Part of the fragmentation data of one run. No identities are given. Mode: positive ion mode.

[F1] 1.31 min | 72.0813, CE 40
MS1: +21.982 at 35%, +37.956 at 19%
53.0392 <3>
55.0184 <2>
55.0548 <100>
56.0502 <2>
56.0584 <2>
57.0579 <15>
61.0110 <7>
62.9898 <2>
72.0812 <57>

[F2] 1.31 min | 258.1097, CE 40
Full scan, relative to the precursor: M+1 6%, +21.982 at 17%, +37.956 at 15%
60.0811 <9>
70.0652 <6>
84.0816 <5>
86.0971 <19>
98.9837 <3>
104.1072 <100>
105.1104 <5>
124.9998 <23>
129.1024 <2>
153.8482 <2>
184.0730 <11>
258.1089 <37>

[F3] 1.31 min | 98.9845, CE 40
55.0547 <1>
79.0546 <1>
80.9739 <2>
81.0705 <2>
98.9843 <100>

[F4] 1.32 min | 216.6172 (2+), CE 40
56.0503 <8>
65.3030 <5>
68.0272 <5>
69.0701 <8>
70.0655 <100>
71.0691 <8>
72.0812 <12>
84.0450 <7>
84.0812 <38>
85.0289 <29>
86.0969 <10>
96.4464 <4>
104.0529 <8>
105.1367 <4>
109.1947 <4>
110.0712 <13>
111.0444 <7>
111.1167 <6>
127.0865 <15>
128.0318 <5>
129.1025 <26>
130.0861 <13>
147.1131 <19>
153.1030 <7>
155.0736 <4>
170.9160 <4>
173.0813 <5>
188.1049 <23>
188.6059 <6>
197.1032 <5>
218.1384 <13>
278.1532 <10>

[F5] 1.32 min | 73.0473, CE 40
53.0393 <3>
55.0186 <4>
55.0548 <100>
56.0502 <14>
56.0578 <12>
57.0338 <5>
58.0415 <3>
61.0110 <20>
62.0244 <5>
62.9899 <6>
71.0292 <9>
73.0473 <94>

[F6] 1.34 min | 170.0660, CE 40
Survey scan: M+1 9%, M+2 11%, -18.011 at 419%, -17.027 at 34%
68.9826 <9>
72.0813 <2>
82.0142 <2>
86.9931 <12>
105.0035 <10>
106.0726 <2>
107.0800 <3>
124.1060 <23>
125.1122 <100>
128.0190 <7>
147.0514 <3>

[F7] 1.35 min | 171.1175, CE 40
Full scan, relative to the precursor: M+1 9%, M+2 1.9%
106.0733 <2>
107.0793 <4>
124.1058 <18>
125.1121 <100>
126.1153 <8>
171.1176 <6>

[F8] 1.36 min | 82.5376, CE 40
53.0029 <2>
53.0391 <4>
55.0548 <100>
62.0244 <33>
63.0232 <4>
71.0295 <94>
72.0285 <10>
80.0347 <4>
80.0578 <4>

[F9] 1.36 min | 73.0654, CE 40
53.0392 <4>
55.0185 <6>
55.0548 <100>
56.0501 <11>
56.0581 <10>
57.0341 <6>
58.0420 <4>
61.0111 <25>
62.0242 <3>
62.9904 <5>
71.0298 <9>
73.0652 <44>

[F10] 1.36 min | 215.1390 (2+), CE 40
70.0656 <100>
71.0694 <2>
72.0811 <11>
84.0448 <3>
84.0814 <6>
86.0969 <9>
116.0704 <5>
123.4248 <2>
127.0873 <2>
127.1119 <8>
129.1022 <5>
136.0609 <5>
136.9324 <3>
154.9412 <4>
169.1322 <3>
170.5951 <2>
175.1182 <3>
179.1281 <6>
197.1019 <3>
215.1385 <26>
281.1145 <2>
303.0681 <3>
415.8286 <2>

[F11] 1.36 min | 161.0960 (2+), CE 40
55.0185 <7>
58.0657 <81>
58.9952 <25>
60.0814 <39>
73.0111 <20>
74.9533 <4>
76.0215 <8>
84.9596 <6>
85.0288 <17>
86.9905 <25>
90.9481 <4>
91.0555 <4>
99.0266 <20>
102.0917 <13>
103.0392 <49>
105.0014 <18>
105.0704 <9>
115.0246 <4>
116.0528 <28>
116.0693 <4>
118.9429 <6>
119.0860 <9>
119.9874 <4>
120.0244 <5>
133.0155 <7>
133.0352 <12>
133.0649 <76>
133.1009 <7>
134.0685 <8>
145.0315 <62>
156.9767 <4>
161.0963 <100>
179.9921 <5>
183.6385 <4>
199.2061 <3>
297.0459 <4>

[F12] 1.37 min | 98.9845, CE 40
55.0550 <1>
79.0549 <1>
80.9741 <2>
81.0703 <2>
98.9844 <100>

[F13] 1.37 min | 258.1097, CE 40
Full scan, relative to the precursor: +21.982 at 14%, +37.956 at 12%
60.0810 <7>
70.0652 <7>
72.0813 <4>
80.0450 <3>
84.0441 <3>
84.0811 <5>
86.0966 <19>
98.9842 <5>
102.0562 <2>
104.1071 <100>
105.1091 <2>
124.9995 <23>
127.0485 <2>
129.1041 <3>
184.0741 <10>
258.1090 <33>

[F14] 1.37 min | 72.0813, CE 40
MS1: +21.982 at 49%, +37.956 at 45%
53.0391 <5>
55.0185 <3>
55.0548 <100>
56.0499 <3>
57.0579 <15>
61.0109 <9>
62.9904 <2>
72.0812 <57>

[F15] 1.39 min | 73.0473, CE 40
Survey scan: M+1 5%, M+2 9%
53.0389 <3>
55.0185 <4>
55.0548 <98>
56.0501 <12>
56.0577 <9>
57.0342 <10>
58.0420 <3>
61.0110 <23>
62.9901 <7>
71.0297 <7>
73.0473 <100>

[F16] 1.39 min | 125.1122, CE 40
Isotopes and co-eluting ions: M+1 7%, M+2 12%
82.0730 <1>
84.9599 <4>
94.0738 <1>
95.0791 <1>
96.0880 <1>
97.0625 <1>
97.0951 <4>
98.1014 <4>
105.0669 <4>
106.0731 <15>
107.0791 <13>
108.0446 <1>
108.0850 <3>
125.1121 <100>

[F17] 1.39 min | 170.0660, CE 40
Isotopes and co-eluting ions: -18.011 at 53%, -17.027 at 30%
68.9826 <6>
86.9931 <10>
105.0035 <8>
106.0733 <3>
107.0798 <3>
124.1059 <20>
125.1121 <100>
128.0193 <5>
135.0739 <2>
147.0499 <2>

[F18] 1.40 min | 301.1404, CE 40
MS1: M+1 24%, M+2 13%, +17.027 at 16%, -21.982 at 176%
70.0657 <23>
72.0810 <9>
214.7635 <8>
301.1391 <100>

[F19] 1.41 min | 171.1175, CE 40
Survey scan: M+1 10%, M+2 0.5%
106.0731 <2>
107.0793 <4>
124.1058 <17>
125.1120 <100>
126.1155 <8>
171.1173 <6>

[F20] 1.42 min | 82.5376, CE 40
53.0026 <3>
53.0391 <3>
55.0548 <100>
62.0244 <25>
63.0231 <2>
71.0296 <65>
72.0283 <9>
80.0338 <3>
80.0580 <3>

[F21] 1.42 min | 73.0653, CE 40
53.0390 <3>
55.0182 <6>
55.0548 <100>
56.0501 <13>
56.0581 <7>
57.0340 <7>
58.0417 <2>
61.0110 <25>
62.9901 <6>
71.0296 <6>
73.0651 <45>

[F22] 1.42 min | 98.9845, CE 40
55.0548 <1>
79.0544 <1>
80.9739 <2>
81.0703 <2>
98.9843 <100>

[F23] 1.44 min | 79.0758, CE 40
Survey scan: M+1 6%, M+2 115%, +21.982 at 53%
51.0236 <12>
53.0026 <13>
53.0392 <100>
56.9654 <29>
60.9872 <12>
61.0112 <20>
62.0201 <7>
63.9982 <25>
77.0389 <22>

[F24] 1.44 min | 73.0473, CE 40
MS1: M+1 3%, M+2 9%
53.0389 <4>
55.0184 <5>
55.0548 <94>
56.0502 <13>
56.0582 <8>
57.0341 <6>
58.0418 <3>
58.9955 <2>
61.0111 <23>
62.0245 <2>
62.9901 <7>
71.0297 <6>
73.0473 <100>

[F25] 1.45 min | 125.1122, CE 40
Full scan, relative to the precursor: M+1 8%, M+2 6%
84.9601 <3>
94.0733 <1>
95.0794 <1>
97.0951 <4>
98.0681 <1>
98.1014 <4>
105.0669 <4>
106.0731 <16>
107.0793 <14>
108.0848 <3>
125.1121 <100>

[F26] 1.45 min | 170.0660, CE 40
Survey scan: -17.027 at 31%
68.9826 <5>
86.9930 <8>
105.0034 <6>
106.0731 <2>
107.0793 <3>
124.1058 <20>
125.1120 <100>
128.0191 <4>
135.0740 <2>

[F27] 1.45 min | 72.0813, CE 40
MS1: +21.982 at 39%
53.0388 <3>
55.0183 <4>
55.0547 <100>
56.0501 <2>
57.0578 <17>
58.0419 <2>
61.0109 <9>
62.9903 <3>
72.0812 <60>

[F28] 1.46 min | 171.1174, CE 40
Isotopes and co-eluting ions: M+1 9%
106.0732 <2>
107.0794 <3>
124.1058 <17>
125.1120 <100>
126.1155 <8>
135.0737 <2>
171.1173 <5>

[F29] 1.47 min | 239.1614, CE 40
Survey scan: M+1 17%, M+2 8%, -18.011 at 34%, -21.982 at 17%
57.0705 <8>
86.0954 <8>
100.0729 <8>
122.9353 <6>
125.1103 <8>
136.0760 <20>
239.1613 <100>

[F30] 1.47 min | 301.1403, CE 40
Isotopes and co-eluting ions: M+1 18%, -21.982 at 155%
70.0659 <10>
168.7550 <5>
203.7502 <6>
301.1390 <100>

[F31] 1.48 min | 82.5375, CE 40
53.0392 <4>
55.0548 <100>
62.0243 <27>
63.0234 <3>
71.0295 <70>
72.0282 <7>
80.0350 <3>
80.0581 <5>

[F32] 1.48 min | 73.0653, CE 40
53.0391 <4>
55.0185 <6>
55.0548 <100>
56.0501 <10>
56.0580 <7>
57.0341 <5>
58.0421 <3>
61.0109 <19>
62.0245 <3>
62.9902 <7>
71.0295 <7>
73.0652 <40>

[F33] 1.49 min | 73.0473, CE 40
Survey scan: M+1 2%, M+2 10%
53.0391 <5>
55.0184 <6>
55.0547 <100>
56.0500 <10>
56.0580 <7>
57.0340 <6>
58.0421 <3>
61.0109 <24>
62.9901 <7>
71.0297 <8>
73.0472 <99>

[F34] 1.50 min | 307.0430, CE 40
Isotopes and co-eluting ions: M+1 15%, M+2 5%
76.0218 <59>
84.0446 <29>
116.0174 <8>
118.1059 <9>
137.0450 <9>
162.0204 <26>
175.0246 <100>
179.0477 <36>
233.0604 <8>

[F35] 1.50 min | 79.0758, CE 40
51.0234 <10>
53.0029 <13>
53.0391 <100>
56.9653 <28>
61.0111 <20>
63.9984 <27>
74.5769 <7>
77.0389 <26>

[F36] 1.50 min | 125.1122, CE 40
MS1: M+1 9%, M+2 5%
84.9606 <2>
94.0737 <1>
95.0795 <1>
96.0874 <1>
97.0951 <4>
98.0679 <1>
98.1018 <3>
105.0669 <4>
106.0732 <15>
107.0792 <14>
108.0851 <3>
122.0908 <1>
125.1120 <100>

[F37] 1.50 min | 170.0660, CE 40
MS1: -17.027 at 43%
68.9826 <4>
86.9930 <6>
105.0035 <4>
106.0732 <3>
107.0794 <3>
124.1058 <19>
125.1120 <100>
128.0191 <2>
135.0741 <2>

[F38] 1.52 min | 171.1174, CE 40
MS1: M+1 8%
106.0733 <3>
107.0792 <3>
124.1059 <17>
125.1121 <100>
126.1154 <8>
135.0741 <2>
171.1174 <6>

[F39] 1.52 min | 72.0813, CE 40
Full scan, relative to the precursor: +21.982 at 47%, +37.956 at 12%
53.0392 <4>
55.0185 <4>
55.0548 <100>
57.0578 <14>
61.0109 <11>
62.9902 <4>
72.0812 <53>

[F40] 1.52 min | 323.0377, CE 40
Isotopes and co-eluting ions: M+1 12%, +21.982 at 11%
56.9280 <13>
70.0657 <21>
112.0507 <22>
323.0361 <100>

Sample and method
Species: Homo sapiens
Acquired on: Thermo Orbitrap Exploris 120
Run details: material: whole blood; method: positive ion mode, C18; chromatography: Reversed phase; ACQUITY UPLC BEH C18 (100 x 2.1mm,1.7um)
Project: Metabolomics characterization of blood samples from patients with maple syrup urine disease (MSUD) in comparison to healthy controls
